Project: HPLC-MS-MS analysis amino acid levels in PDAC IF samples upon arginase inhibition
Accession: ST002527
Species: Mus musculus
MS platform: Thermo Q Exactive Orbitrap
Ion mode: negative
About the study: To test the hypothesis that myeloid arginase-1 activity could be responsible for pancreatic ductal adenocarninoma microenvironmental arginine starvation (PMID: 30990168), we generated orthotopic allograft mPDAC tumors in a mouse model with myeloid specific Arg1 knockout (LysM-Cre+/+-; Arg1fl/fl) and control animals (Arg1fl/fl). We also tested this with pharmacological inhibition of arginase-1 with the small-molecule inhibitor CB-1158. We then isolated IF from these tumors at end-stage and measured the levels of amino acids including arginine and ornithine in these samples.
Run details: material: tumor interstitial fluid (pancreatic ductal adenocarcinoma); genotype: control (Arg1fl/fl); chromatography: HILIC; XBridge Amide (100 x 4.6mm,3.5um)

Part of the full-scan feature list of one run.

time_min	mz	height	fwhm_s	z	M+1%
8.75	146.4148	8.9e4	9	-	-
8.75	299.1014	5.1e4	7	-	-
8.75	308.0709	3.6e4	7	-	-
8.75	316.2694	3.0e4	7	-	-
8.77	72.9932	5.8e5	14	-	-
8.77	147.0431	5.2e5	10	-	-
8.77	275.0213	5.1e5	13	1	11
8.77	151.0563	3.8e5	10	-	-
8.77	315.0809	3.1e5	9	-	-
8.77	331.0550	3.0e5	10	-	-
8.77	228.0489	2.8e5	12	-	-
8.77	116.0465	2.7e5	14	-	-
8.77	89.0479	2.5e5	27	-	-
8.77	331.1279	2.2e5	9	-	-
8.77	279.2329	1.8e5	93	-	-
8.77	293.0989	1.7e5	6	-	-
8.77	133.7327	1.6e5	10	-	-
8.77	184.0016	1.5e5	10	-	-
8.77	274.0252	1.5e5	10	-	-
8.77	441.1050	1.0e5	7	-	-
8.77	146.8725	8.7e4	7	-	-
8.77	267.0720	8.0e4	7	-	-
8.77	260.0581	7.3e4	13	-	-
8.77	195.0872	6.8e4	17	-	-
8.77	89.4174	5.4e4	28	-	-
8.77	287.0860	4.8e4	6	-	-
8.77	88.6345	4.7e4	34	-	-
8.77	129.0324	4.2e4	9	-	-
8.79	134.0491	3.9e5	12	-	-
8.79	89.0023	2.8e5	22	-	-
8.79	308.9919	2.4e5	10	-	-
8.79	337.0584	1.9e5	15	-	-
8.79	146.0553	1.9e5	10	-	-
8.79	244.0228	1.8e5	12	-	-
8.79	128.0403	1.7e5	9	-	-
8.79	128.0395	1.3e5	9	-	-
8.79	114.9990	8.9e4	13	-	-
8.79	133.0473	6.5e4	16	-	-
8.79	244.0136	5.8e4	13	-	-
8.79	157.0870	4.8e4	28	-	-
8.79	115.0372	3.4e4	19	-	-
8.82	133.0225	3.3e5	19	-	-
8.82	145.9971	2.6e5	9	-	-
8.82	107.0664	1.3e5	12	-	-
8.82	113.0550	9.7e4	45	-	-
8.82	231.0316	7.9e4	12	-	-
8.82	145.8597	7.3e4	13	-	-
8.82	187.0248	6.7e4	6	-	-
8.82	127.9959	6.2e4	10	-	-
8.82	204.0045	6.0e4	6	-	-
8.82	125.0007	5.6e4	19	-	-
8.82	219.9781	4.2e4	9	-	-
8.84	124.0073	4.9e5	7	-	-
8.84	389.1332	3.6e5	9	-	-
8.84	402.1652	3.5e5	10	-	-
8.84	133.1752	3.2e5	24	-	-
8.84	132.8524	1.9e5	26	-	-
8.84	156.0278	1.7e5	13	-	-
8.84	92.0346	1.6e5	53	-	-
8.84	146.2312	1.2e5	13	-	-
8.84	471.1516	1.2e5	10	-	-
8.84	301.0653	1.1e5	6	-	-
8.84	112.0404	1.1e5	90	-	-
8.84	317.0396	8.6e4	7	-	-
8.84	330.0710	8.0e4	7	-	-
8.84	314.0971	7.2e4	9	-	-
8.84	92.0256	4.7e4	50	-	-
8.84	78.9585	3.8e4	16	-	-
8.84	218.9941	3.7e4	13	-	-
8.84	76.0123	2.9e4	6	-	-
8.87	125.0356	3.6e5	14	-	-
8.87	361.1018	8.4e4	7	-	-
8.87	82.0301	7.7e4	23	-	-
8.87	61.0202	6.0e4	13	-	-
8.87	390.2943	3.1e4	10	-	-
8.89	136.0371	3.3e5	10	-	-
8.89	227.0648	2.5e5	11	-	-
8.89	75.0219	1.2e5	13	-	-
8.89	300.0815	1.1e5	6	-	-
8.89	287.0498	9.4e4	7	-	-
8.89	303.0234	8.8e4	7	-	-
8.89	385.0424	8.7e4	9	-	-
8.89	117.0080	8.5e4	23	-	-
8.89	316.0555	7.7e4	9	-	-
8.89	213.0168	7.5e4	14	-	-
8.89	329.0871	7.5e4	7	-	-
8.89	181.0386	7.0e4	13	-	-
8.89	136.0433	4.8e4	11	-	-
8.89	214.1332	4.0e4	7	-	-
8.89	173.0959	3.7e4	33	-	-
8.91	116.0071	3.5e5	24	-	-
8.91	209.0302	3.2e5	14	-	-
8.91	146.0588	3.1e5	11	-	-
8.91	110.9852	2.5e5	17	-	-
8.91	133.0258	2.3e5	22	-	-
8.91	134.8946	1.7e5	11	-	-
8.91	291.1309	1.4e5	9	-	-
8.91	360.1181	1.1e5	7	-	-
8.91	347.0864	1.1e5	9	-	-
8.91	313.1132	7.3e4	7	-	-
8.91	264.9657	6.9e4	6	-	-
8.91	467.0602	6.8e4	6	-	-
8.91	398.0743	6.6e4	9	-	-
8.91	369.0681	6.3e4	6	-	-
8.91	119.0304	4.3e4	9	-	-
8.91	159.1026	4.2e4	19	-	-
8.91	128.0474	3.6e4	13	-	-
8.91	99.0562	3.2e4	6	-	-
8.91	127.8972	3.1e4	10	-	-
8.94	132.0357	3.6e5	9	-	-
8.94	346.0560	3.3e5	14	-	-
8.94	258.0382	3.1e5	11	-	-
8.94	429.1048	2.4e5	9	-	-
8.94	236.9878	2.1e5	14	-	-
8.94	304.0439	1.3e5	7	-	-
8.94	296.0515	1.1e5	7	-	-
8.94	84.0458	8.4e4	14	-	-
8.94	139.0447	8.0e4	9	-	-
8.94	235.9915	6.8e4	14	-	-
8.94	136.8915	6.3e4	10	-	-
8.94	145.0815	5.5e4	10	-	-
8.94	159.0106	5.3e4	19	-	-
8.94	203.0825	4.6e4	22	-	-
8.94	118.9987	3.6e4	13	-	-
8.96	238.8916	5.7e5	9	-	-
8.96	135.0314	3.9e5	29	-	-
8.96	88.9884	2.9e5	11	-	-
8.96	289.0676	1.9e5	9	-	-
8.96	243.0388	1.9e5	23	-	-
8.96	386.0627	1.6e5	9	-	-
8.96	279.0350	8.8e4	17	-	-
8.96	189.0405	8.3e4	9	-	-
8.96	384.0473	8.0e4	6	-	-
8.96	140.0119	8.0e4	13	-	-
8.96	167.8776	6.8e4	19	-	-
8.96	166.0227	5.5e4	10	-	-
8.96	248.9835	4.8e4	7	-	-
8.96	305.0281	4.4e4	6	-	-
8.96	185.0819	4.2e4	23	-	-
8.96	98.0611	3.4e4	6	-	-
8.96	243.0983	3.3e4	7	-	-
8.96	149.0606	3.2e4	11	-	-
8.96	187.0722	2.8e4	11	-	-
8.99	394.1614	3.0e5	9	-	-
8.99	325.1745	2.7e5	10	-	-
8.99	145.0692	1.9e5	9	-	-
8.99	179.1123	1.3e5	10	-	-
8.99	312.1426	1.1e5	7	-	-
8.99	185.0569	9.5e4	10	-	-
8.99	60.0198	5.3e4	11	-	-
8.99	90.0307	5.3e4	19	-	-
8.99	126.0561	3.4e4	30	-	-
8.99	273.0380	3.3e4	9	-	-
9.01	351.1192	2.8e5	7	-	-
9.01	78.9593	2.6e5	10	-	-
9.01	296.0380	1.8e5	10	-	-
9.01	145.0683	1.6e5	7	-	-
9.01	349.1036	1.4e5	9	-	-
9.01	157.0143	1.2e5	6	-	-
9.01	312.0257	7.3e4	14	-	-
9.01	363.1304	6.3e4	7	-	-
9.01	343.0204	6.2e4	7	-	-
9.01	89.0130	6.1e4	13	-	-
9.01	341.0044	6.0e4	7	-	-
9.01	116.9286	5.8e4	19	-	-
9.01	94.9906	3.3e4	22	-	-
9.01	387.0594	3.2e4	6	-	-
9.03	215.0818	5.1e5	9	-	-
9.03	165.0193	4.9e5	19	-	-
9.03	203.0673	3.8e5	11	1	10
9.03	114.0197	3.1e5	22	-	-
9.03	217.0788	1.7e5	9	-	-
9.03	208.9858	1.3e5	11	-	-
9.03	218.1395	1.1e5	11	-	-
9.03	132.0126	1.1e5	22	-	-
9.03	162.0793	8.7e4	7	-	-
9.03	98.9666	7.9e4	17	-	-
9.03	358.2145	6.0e4	6	-	-
9.03	190.0455	5.8e4	13	-	-
9.03	148.0615	5.8e4	30	-	-
9.03	381.1999	5.6e4	6	-	-
9.03	191.0562	5.5e4	27	-	-
9.03	132.0430	4.3e4	16	-	-
9.03	118.0411	3.6e4	23	-	-
9.03	274.1773	3.1e4	10	-	-
9.03	96.0092	2.9e4	10	-	-
9.06	113.0357	5.2e5	12	-	-
9.06	135.0960	4.4e5	12	-	-
9.06	180.1023	3.3e5	12	-	-
9.06	261.1081	2.7e5	10	-	-
9.06	226.9963	2.0e5	11	-	-
9.06	343.1862	1.7e5	9	-	-
9.06	354.2010	1.5e5	10	-	-
9.06	334.1748	1.4e5	7	-	-
9.06	397.1742	1.3e5	9	-	-
9.06	274.1042	1.3e5	9	-	-
9.06	322.0447	1.0e5	12	-	-
9.06	95.0250	9.7e4	14	-	-
9.06	311.1588	9.6e4	7	-	-
9.06	179.3571	6.7e4	6	-	-
